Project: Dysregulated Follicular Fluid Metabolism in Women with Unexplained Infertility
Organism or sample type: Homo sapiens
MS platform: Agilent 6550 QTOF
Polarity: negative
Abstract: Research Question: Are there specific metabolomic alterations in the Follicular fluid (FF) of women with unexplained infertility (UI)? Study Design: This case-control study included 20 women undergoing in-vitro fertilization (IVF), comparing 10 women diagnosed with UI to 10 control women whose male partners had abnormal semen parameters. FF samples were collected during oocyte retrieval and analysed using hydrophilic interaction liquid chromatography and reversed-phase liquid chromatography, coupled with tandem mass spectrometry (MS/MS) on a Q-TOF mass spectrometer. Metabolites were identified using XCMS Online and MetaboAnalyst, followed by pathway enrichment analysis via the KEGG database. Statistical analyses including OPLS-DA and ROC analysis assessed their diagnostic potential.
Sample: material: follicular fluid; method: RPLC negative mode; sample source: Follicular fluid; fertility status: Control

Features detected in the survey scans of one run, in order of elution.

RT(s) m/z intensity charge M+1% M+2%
310 370.9902 9.6e2 - - -
310 311.0958 9.5e2 - - -
310 262.9868 9.1e2 - - -
310 236.0985 8.7e2 - - -
310 559.9449 8.6e2 - - -
310 466.0415 8.3e2 - - -
310 193.0789 7.8e2 - - -
310 172.9208 7.2e2 - - -
310 502.0144 7.0e2 - - -
310 241.0031 6.9e2 - - -
310 242.0749 6.6e2 - - -
310 401.1921 6.6e2 - - -
310 249.1061 6.4e2 - - -
310 474.9885 6.0e2 - - -
310 495.9530 5.2e2 - - -
313 497.9743 4.6e3 - - -
313 499.9722 3.2e3 - - -
313 287.9482 3.1e3 - - -
313 491.9562 3.0e3 1 27 68
313 803.1047 2.6e3 1 35 -
313 475.9832 1.8e3 - - -
313 513.9651 1.7e3 1 41 102
313 147.0155 1.6e3 - - -
313 507.9522 1.6e3 - - -
313 161.9858 1.4e3 - - -
313 232.9813 1.4e3 - - -
313 415.1883 1.4e3 - - -
313 339.8880 1.4e3 - - -
313 289.9450 1.3e3 - - -
313 115.0254 1.3e3 - - -
313 306.9860 1.2e3 - - -
313 282.9774 1.2e3 - - -
313 326.9827 1.2e3 - - -
313 308.9880 1.2e3 - - -
313 787.1101 1.1e3 - - -
313 113.0108 9.8e2 - - -
313 415.9754 8.8e2 - - -
313 839.0517 7.1e2 - - -
313 426.9869 6.8e2 - - -
313 445.0034 6.0e2 - - -
313 561.9427 5.7e2 - - -
315 178.0126 1.9e3 - - -
315 405.0021 1.4e3 - - -
315 316.9843 1.4e3 - - -
315 280.9766 1.3e3 - - -
315 286.9816 1.3e3 - - -
315 407.1565 1.2e3 - - -
315 549.9169 1.0e3 - - -
315 414.9887 9.3e2 - - -
315 551.9140 9.2e2 - - -
315 341.1632 9.2e2 - - -
315 341.8862 8.8e2 - - -
315 262.8480 8.5e2 - - -
315 502.9918 8.1e2 - - -
315 304.0475 6.7e2 - - -
315 518.9878 6.2e2 - - -
315 323.9121 5.7e2 - - -
315 132.9871 5.7e2 - - -
315 349.0252 5.2e2 - - -
315 428.1599 4.3e2 - - -
318 409.1684 3.3e3 1 29 -
318 427.1618 1.7e3 - - -
318 354.9953 1.4e3 - - -
318 381.0035 1.3e3 - - -
318 419.1964 1.2e3 - - -
318 288.9832 1.0e3 - - -
318 447.0179 6.7e2 - - -
318 303.1456 6.5e2 - - -
318 198.9954 6.0e2 - - -
318 225.1447 5.4e2 - - -
318 182.9494 5.3e2 - - -
321 242.1689 3.5e3 - - -
321 493.9510 1.6e3 - - -
321 441.1019 1.1e3 - - -
321 272.9898 1.1e3 - - -
321 166.9898 1.1e3 - - -
321 213.1407 1.0e3 - - -
321 310.9838 9.2e2 - - -
321 419.1896 8.3e2 - - -
321 168.9445 7.3e2 - - -
321 403.1448 7.2e2 - - -
321 329.1232 7.0e2 - - -
321 206.9829 6.6e2 - - -
321 266.7932 6.0e2 - - -
321 124.0023 6.0e2 - - -
321 281.1352 5.3e2 - - -
321 539.2381 4.5e2 - - -
322 433.9986 2.3e3 - - -
322 351.0273 1.8e3 - - -
322 298.9861 1.6e3 - - -
322 170.9841 1.4e3 - - -
322 330.9789 1.4e3 - - -
322 178.9852 1.3e3 - - -
322 285.1198 1.3e3 - - -
322 214.9943 1.1e3 - - -
322 342.9813 1.1e3 - - -
322 127.8660 9.1e2 - - -
322 291.0005 8.9e2 - - -
322 238.9903 8.7e2 - - -
322 388.9937 8.0e2 - - -
322 464.9884 6.6e2 - - -
322 524.9968 4.6e2 - - -
323 477.9858 1.8e3 1 51 45
323 278.9829 1.4e3 - - -
323 276.9869 1.2e3 - - -
323 427.1876 1.1e3 - - -
323 203.0755 8.7e2 - - -
323 196.9787 8.4e2 - - -
323 164.9900 6.5e2 - - -
323 504.9928 5.9e2 - - -
323 148.9444 4.9e2 - - -
323 251.1210 4.8e2 - - -
323 445.1314 4.6e2 - - -
325 358.9894 1.3e3 - - -
325 268.9834 1.2e3 - - -
325 290.9778 1.0e3 - - -
325 480.9973 9.7e2 - - -
325 482.9979 6.6e2 - - -
325 208.9771 6.3e2 - - -
325 261.8073 5.9e2 - - -
325 273.8225 5.8e2 - - -
325 158.9156 5.6e2 - - -
325 224.8398 5.5e2 - - -
325 196.9976 5.5e2 - - -
326 207.8306 2.3e3 - - -
326 220.8456 2.1e3 - - -
326 348.9870 1.3e3 - - -
326 434.9979 1.2e3 - - -
326 472.0042 1.1e3 - - -
326 435.9979 1.0e3 - - -
326 474.9954 7.8e2 - - -
326 253.8201 6.9e2 - - -
326 208.9807 6.3e2 - - -
329 186.8683 1.7e3 - - -
329 531.2794 1.2e3 - - -
329 282.9826 1.2e3 - - -
329 370.9870 1.1e3 - - -
329 317.1664 9.0e2 - - -
329 481.0067 8.0e2 - - -
329 389.1801 7.9e2 - - -
329 279.1221 7.9e2 - - -
329 209.8278 7.4e2 - - -
329 144.9876 7.1e2 - - -
329 470.9893 7.0e2 - - -
329 344.1257 6.7e2 - - -
329 201.1003 5.8e2 - - -
329 485.0056 5.5e2 - - -
329 589.2235 5.4e2 - - -
331 320.9820 1.3e3 - - -
331 138.9162 1.1e3 - - -
331 430.9943 9.0e2 - - -
331 176.9920 7.9e2 - - -
331 164.9856 7.1e2 - - -
331 200.9930 6.8e2 - - -
331 303.8159 4.9e2 - - -
332 262.9906 1.3e3 - - -
332 322.9858 1.3e3 - - -
332 299.8215 1.2e3 - - -
332 476.9915 1.2e3 - - -
332 188.8674 4.6e2 - - -
333 353.0340 4.2e3 - - -
333 125.8683 9.9e2 - - -
333 182.9825 9.6e2 - - -
333 210.8372 7.1e2 - - -
333 432.1655 7.0e2 - - -
333 242.0739 6.6e2 - - -
333 488.9856 6.5e2 - - -
333 525.1066 6.3e2 - - -
333 142.0605 5.3e2 - - -
333 178.8351 4.9e2 - - -
334 505.2261 3.8e3 1 37 21
334 387.1727 2.4e3 1 31 -
334 280.9829 1.5e3 - - -
334 400.9876 1.2e3 - - -
334 213.1439 1.2e3 - - -
334 272.9847 8.5e2 - - -
334 435.9930 7.5e2 - - -
334 250.9848 7.2e2 - - -
334 174.9954 6.7e2 - - -
334 152.9924 6.5e2 - - -
334 514.9959 6.0e2 - - -
334 536.9899 5.3e2 - - -
334 251.0863 5.0e2 - - -
334 553.0034 4.4e2 - - -
336 184.8720 3.3e3 - - -
336 298.9821 1.4e3 - - -
336 563.1849 1.2e3 - - -
336 314.8756 1.1e3 - - -
336 301.8184 1.1e3 - - -
336 541.2064 1.0e3 - - -
336 430.9852 9.6e2 - - -
336 135.8903 7.4e2 - - -
338 431.1606 2.2e3 - - -
338 186.8695 2.2e3 - - -
338 396.9882 1.3e3 - - -
338 276.9854 1.2e3 - - -
338 320.0774 1.1e3 - - -
338 284.9834 1.1e3 - - -
338 392.9898 1.1e3 - - -
338 267.8408 8.2e2 - - -
